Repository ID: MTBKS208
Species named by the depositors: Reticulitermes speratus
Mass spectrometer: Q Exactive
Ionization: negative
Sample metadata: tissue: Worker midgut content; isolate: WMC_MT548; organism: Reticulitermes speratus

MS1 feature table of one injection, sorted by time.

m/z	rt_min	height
509.2091	49.24	1.3e4
391.8168	49.24	1.3e4
554.0597	49.30	1.4e4
744.6698	49.41	1.4e4
482.7885	49.44	3.0e4
326.8291	49.44	1.5e4
506.7817	49.44	1.5e4
427.8785	49.44	1.4e4
490.8086	49.44	1.3e4
229.8736	49.53	2.5e4
537.7469	49.76	3.2e4
375.8424	49.76	2.6e4
502.7598	49.76	2.3e4
350.9104	49.79	4.4e4
521.7727	49.79	4.2e4
340.8351	49.79	3.9e4
488.8072	49.79	3.7e4
386.8408	49.79	2.9e4
404.8453	49.79	2.8e4
334.8634	49.79	2.7e4
504.7807	49.79	2.6e4
326.8295	49.79	2.5e4
486.7861	49.79	2.0e4
391.8168	49.79	1.9e4
523.7732	49.79	1.6e4
339.8378	49.79	1.6e4
388.8408	49.79	1.6e4
544.8058	49.79	1.5e4
490.8070	49.79	1.5e4
553.8873	49.79	1.4e4
433.9993	49.90	1.5e4
484.7878	50.06	3.0e4
420.9853	50.10	2.5e4
401.9242	50.21	1.4e4
459.8032	50.30	1.8e4
521.7726	50.32	4.1e4
340.8534	50.32	4.1e4
499.7847	50.32	3.8e4
305.8601	50.32	3.8e4
586.8535	50.32	3.8e4
504.7804	50.32	3.7e4
382.8820	50.32	3.6e4
375.8424	50.32	3.4e4
395.9072	50.32	3.4e4
297.8269	50.32	3.2e4
494.7883	50.32	3.1e4
455.7854	50.32	2.9e4
385.8325	50.32	2.9e4
358.8507	50.32	2.8e4
324.8455	50.32	2.5e4
321.9073	50.32	2.3e4
450.8671	50.32	2.3e4
452.7887	50.32	2.3e4
278.9022	50.32	2.3e4
443.8289	50.32	2.2e4
391.8166	50.32	2.0e4
339.8377	50.32	2.0e4
424.7964	50.32	1.8e4
388.8402	50.32	1.8e4
328.8274	50.32	1.7e4
469.9260	50.32	1.7e4
611.7161	50.32	1.6e4
325.8324	50.32	1.5e4
332.8830	50.32	1.3e4
582.7442	50.35	4.5e4
404.8455	50.35	4.4e4
377.9373	50.35	4.1e4
274.8897	50.35	3.7e4
502.7597	50.35	2.8e4
472.8329	50.35	2.5e4
399.8842	50.35	1.6e4
339.8271	50.35	1.5e4
457.7821	50.35	1.5e4
549.7788	50.35	1.4e4
379.8762	50.35	1.3e4
744.6692	50.35	1.3e4
509.2090	50.39	2.1e4
364.9093	50.42	1.4e4
310.9931	50.42	1.4e4
343.0535	50.44	1.5e4
265.8506	50.44	1.3e4
378.9803	50.51	1.5e4
381.9996	50.54	1.4e4
453.9989	50.57	1.3e4
652.3118	50.60	1.7e4
340.8350	50.62	3.1e4
488.8071	50.62	2.6e4
382.8822	50.62	1.5e4
427.8791	50.62	1.3e4
453.7858	50.65	3.7e4
539.7474	50.65	2.4e4
486.7860	50.65	1.6e4
481.7915	50.65	1.5e4
356.8297	50.83	3.5e4
490.2852	50.92	1.3e4
278.9869	50.94	1.4e4
442.8117	50.94	1.3e4
553.8873	50.97	1.7e4
482.8375	50.97	1.6e4
433.9994	50.97	1.4e4
373.9785	51.03	2.6e4
465.7853	51.03	1.4e4
523.7735	51.18	1.5e4
515.7859	51.18	1.5e4
613.7148	51.18	1.5e4
498.1782	51.21	1.7e4
535.2253	51.21	1.4e4
482.7880	51.24	4.4e4
520.7751	51.24	1.7e4
496.0461	51.27	1.6e4
529.8005	51.27	1.5e4
728.6949	51.27	1.3e4
331.9320	51.37	1.9e4
475.9853	51.46	1.4e4
443.8292	51.46	1.3e4
350.9102	51.49	4.3e4
484.7887	51.49	3.6e4
424.9289	51.49	2.4e4
431.9956	51.49	1.5e4
351.8673	51.49	1.3e4
316.9087	51.49	1.3e4
479.7407	51.52	1.4e4
475.9450	51.61	1.5e4
239.1284	51.63	1.3e4
315.0496	51.63	1.3e4
334.8633	51.66	4.1e4
305.8603	51.66	3.8e4
326.8293	51.66	3.4e4
521.7723	51.66	2.6e4
382.8823	51.66	1.8e4
295.0430	51.66	1.6e4
399.8843	51.66	1.6e4
501.7842	51.66	1.6e4
459.8035	51.66	1.5e4
340.8808	51.66	1.5e4
646.7133	51.66	1.3e4
481.7918	51.69	2.1e4
698.9103	51.69	1.3e4
357.8793	51.73	1.3e4
356.0589	51.73	1.3e4
427.8788	51.73	1.3e4
324.8456	51.79	2.8e4
308.8570	51.79	2.2e4
451.7908	51.79	1.8e4
328.8285	51.79	1.8e4
568.2176	51.79	1.4e4
281.0025	51.79	1.3e4
488.7540	51.82	1.4e4
401.9240	51.92	1.3e4
475.9851	51.94	1.5e4
377.8435	51.94	1.4e4
488.8067	52.04	1.6e4
611.7162	52.07	1.8e4
339.8378	52.07	1.7e4
553.8874	52.07	1.6e4
424.8170	52.07	1.4e4
431.9955	52.14	1.5e4
427.8785	52.14	1.3e4
500.1752	52.14	1.3e4
300.0039	52.18	1.5e4
574.8220	52.18	1.4e4
344.9783	52.21	1.8e4
376.9630	52.21	1.4e4
357.9775	52.24	1.4e4
501.7519	52.24	1.3e4
498.1779	52.28	2.3e4
642.2838	52.28	2.0e4
535.2255	52.28	1.8e4
496.0458	52.28	1.7e4
488.7543	52.28	1.6e4
484.8330	52.28	1.4e4
460.0356	52.28	1.3e4
325.9930	52.36	1.3e4
399.8532	52.43	1.7e4
379.9346	52.43	1.4e4
377.8610	52.47	1.8e4
314.9696	52.47	1.7e4
515.7862	52.47	1.6e4
430.8946	52.47	1.3e4
506.0753	52.47	1.3e4
372.0068	52.50	1.5e4
644.7136	52.50	1.5e4
343.0096	52.53	1.9e4
399.9264	52.53	1.7e4
469.9258	52.59	1.8e4
385.8325	52.59	1.7e4
376.9632	52.63	1.4e4
237.9296	52.66	1.3e4
475.9850	52.72	1.3e4
279.9542	52.78	1.3e4
308.8574	52.81	1.6e4
544.8061	52.81	1.5e4
511.8397	52.84	1.7e4
521.7726	52.84	1.5e4
506.0754	52.84	1.4e4
362.8749	52.88	3.5e4
411.9522	52.88	2.1e4
391.8171	52.88	1.9e4
348.8950	52.88	1.6e4
653.3140	52.88	1.4e4
520.7747	52.88	1.4e4
588.8536	52.88	1.4e4
378.9799	52.98	1.3e4
348.8688	53.07	1.3e4
244.9849	53.07	1.3e4
611.7161	53.10	4.0e4
340.8536	53.10	3.5e4
334.8632	53.10	3.3e4
326.8292	53.10	3.0e4
371.9980	53.10	2.7e4
451.7905	53.10	2.2e4
523.7728	53.10	1.7e4
395.7797	53.13	1.6e4
504.8009	53.13	1.6e4
307.0057	53.13	1.5e4
351.8671	53.16	1.4e4
416.0255	53.23	1.4e4
434.8916	53.26	1.4e4
260.9160	53.26	1.3e4
261.8506	53.30	2.1e4
662.7111	53.30	2.1e4
556.8390	53.30	1.6e4
391.8703	53.30	1.5e4
545.9914	53.30	1.4e4
468.0143	53.30	1.4e4
381.8578	53.30	1.3e4
466.8628	53.33	1.4e4
642.2834	53.37	2.6e4
401.0435	53.37	2.3e4
321.9073	53.40	2.6e4
495.7897	53.40	1.8e4
324.9640	53.40	1.7e4
502.0823	53.40	1.5e4
466.7922	53.40	1.3e4
523.7728	53.47	1.4e4
475.9852	53.47	1.3e4
482.7885	53.50	3.9e4
340.8557	53.50	3.2e4
728.6947	53.50	2.0e4
326.8294	53.50	2.0e4
554.7416	53.50	1.5e4
502.7603	53.50	1.5e4
397.9078	53.53	1.7e4
653.3142	53.57	2.1e4
506.0756	53.57	2.0e4
535.2253	53.57	2.0e4
341.9126	53.57	1.6e4
677.6959	53.57	1.4e4
340.2024	53.60	1.9e4
350.9291	53.60	1.3e4
424.9289	53.60	1.3e4
311.9728	53.63	1.7e4
344.9450	53.63	1.4e4
511.8386	53.70	1.7e4
279.9542	53.70	1.6e4
426.8374	53.70	1.5e4
476.0825	53.70	1.4e4
325.8325	53.74	1.5e4
256.9391	53.74	1.3e4
453.0038	53.80	1.5e4
409.0354	53.80	1.3e4
584.7437	53.83	2.0e4
520.7744	53.83	1.4e4
556.8395	53.86	1.7e4
334.9550	53.86	1.4e4
495.0501	53.86	1.3e4
340.8592	53.92	2.2e4
728.6951	53.92	2.0e4
299.8656	53.96	1.3e4
613.7151	54.00	2.1e4
495.7900	54.03	1.6e4
504.7789	54.03	1.4e4
416.0251	54.03	1.4e4
468.0146	54.06	1.7e4
482.7882	54.09	2.3e4
556.8398	54.09	1.6e4
263.8657	54.09	1.5e4
310.9931	54.09	1.4e4
486.7872	54.13	2.5e4
614.7138	54.13	1.4e4
331.9318	54.13	1.3e4
646.7129	54.19	1.5e4
253.1440	54.22	1.5e4
677.6977	54.22	1.4e4
372.0069	54.26	1.6e4
245.1025	54.30	1.8e4
430.8947	54.30	1.6e4
325.9594	54.30	1.5e4
662.7112	54.34	1.8e4
351.8668	54.34	1.7e4
588.8539	54.34	1.6e4
343.0443	54.34	1.3e4
350.9289	54.37	1.5e4
504.7789	54.39	2.0e4
504.8012	54.39	2.0e4
466.7925	54.39	1.7e4
230.9855	54.42	1.5e4
537.7465	54.45	1.5e4
326.8459	54.45	1.5e4
520.7748	54.48	1.6e4
506.0762	54.52	1.7e4
491.2618	54.52	1.5e4
395.9261	54.55	2.2e4
362.9718	54.55	1.4e4
333.9390	54.55	1.4e4
515.7711	54.59	1.9e4
553.8867	54.59	1.7e4
438.9280	54.63	1.9e4
295.0429	54.63	1.8e4
464.0288	54.63	1.4e4
277.1441	54.66	2.8e4
391.8173	54.66	1.8e4
350.9099	54.69	4.5e4
484.7881	54.69	4.3e4
326.8294	54.69	3.3e4
648.7121	54.69	1.7e4
600.9057	54.69	1.7e4
488.7541	54.72	2.1e4
401.9239	54.72	1.7e4
380.9570	54.72	1.7e4
242.1756	54.75	4.2e4
397.9080	54.75	1.5e4
588.8540	54.78	1.8e4
641.7932	54.78	1.7e4
332.8828	54.78	1.6e4
596.1064	54.78	1.3e4
517.7729	54.82	1.7e4
239.1283	54.85	2.0e4
378.9801	54.85	1.4e4
339.9154	54.85	1.3e4
344.9450	54.89	1.9e4
381.9994	54.89	1.7e4
551.7452	54.89	1.5e4
431.9955	54.89	1.3e4
662.7105	54.92	2.2e4
324.9640	54.96	1.9e4
321.9071	54.99	2.7e4
466.7928	54.99	2.6e4
544.8054	54.99	2.6e4
358.8506	54.99	2.1e4
282.9503	54.99	1.6e4
350.9291	54.99	1.5e4
509.7957	54.99	1.3e4
455.7856	55.02	4.5e4
395.9071	55.02	4.5e4
611.7158	55.02	4.3e4
297.8265	55.02	3.5e4
334.8631	55.02	3.4e4
441.9293	55.02	3.0e4
537.7465	55.02	2.5e4
535.2254	55.02	2.3e4
646.7133	55.02	2.2e4
644.7141	55.02	2.1e4
506.0763	55.02	2.0e4
507.7965	55.02	1.9e4
567.9391	55.02	1.9e4
521.2166	55.02	1.6e4
348.8686	55.02	1.4e4
610.2644	55.02	1.3e4
322.9632	55.02	1.3e4
617.7106	55.05	2.8e4
251.9818	55.05	2.3e4
397.9079	55.05	2.2e4
728.6953	55.05	2.0e4
314.9693	55.05	1.9e4
497.8840	55.05	1.6e4
297.8686	55.05	1.5e4
430.8947	55.05	1.3e4
307.0055	55.09	1.7e4
616.7119	55.09	1.7e4
441.9733	55.09	1.5e4
503.7802	55.09	1.4e4
299.8655	55.12	1.5e4
395.9262	55.16	1.6e4
353.9378	55.16	1.5e4
399.9263	55.20	1.6e4
473.9496	55.20	1.4e4
677.6979	55.20	1.4e4
278.9868	55.24	1.7e4
244.9849	55.24	1.6e4
340.2023	55.27	1.3e4
231.1230	55.27	1.3e4
326.8291	55.30	1.8e4
488.7855	55.30	1.6e4
434.8917	55.30	1.5e4
378.9801	55.30	1.4e4
509.7956	55.30	1.3e4
453.7854	55.33	4.2e4
340.8536	55.33	2.7e4
479.7406	55.33	2.1e4
343.0089	55.33	1.6e4
511.8400	55.36	2.1e4
427.8788	55.36	2.0e4
539.7862	55.36	1.5e4
539.7465	55.36	1.4e4
434.0357	55.39	1.8e4
602.9945	55.39	1.7e4
502.0816	55.39	1.5e4
677.6978	55.43	2.8e4
469.9259	55.43	2.0e4
